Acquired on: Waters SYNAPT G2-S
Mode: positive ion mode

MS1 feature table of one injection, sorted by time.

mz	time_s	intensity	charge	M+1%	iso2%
116.931	308	1.9e2	-	-	-
230.929	308	1.7e2	-	-	-
204.945	308	1.4e2	-	-	-
309.201	308	9.0e1	-	-	-
290.889	308	8.9e1	-	-	-
214.917	309	2.4e2	-	-	-
200.951	309	2.1e2	-	-	-
220.936	309	1.0e2	-	-	-
139.962	309	9.7e1	-	-	-
183.912	309	9.4e1	-	-	-
155.153	309	9.3e1	-	-	-
264.898	311	1.4e2	-	-	-
266.887	311	1.1e2	-	-	-
192.980	311	1.0e2	-	-	-
246.111	311	9.8e1	-	-	-
104.963	311	8.8e1	-	-	-
254.868	312	1.8e2	-	-	-
211.939	312	1.6e2	-	-	-
264.913	312	1.4e2	-	-	-
278.836	312	1.1e2	-	-	-
114.966	312	8.5e1	-	-	-
210.948	313	1.3e2	-	-	-
203.003	313	1.3e2	-	-	-
355.069	313	1.3e2	-	-	-
132.979	313	1.2e2	-	-	-
235.168	313	1.1e2	-	-	-
191.083	313	1.0e2	-	-	-
212.900	313	1.0e2	-	-	-
258.885	313	8.3e1	-	-	-
208.914	313	8.3e1	-	-	-
236.947	314	1.4e2	-	-	-
237.946	314	1.1e2	-	-	-
157.962	314	1.1e2	-	-	-
288.924	314	8.4e1	-	-	-
226.896	314	8.4e1	-	-	-
218.940	315	1.6e2	-	-	-
170.926	315	1.1e2	-	-	-
297.082	315	1.1e2	-	-	-
176.914	315	8.0e1	-	-	-
174.985	316	3.8e2	-	-	-
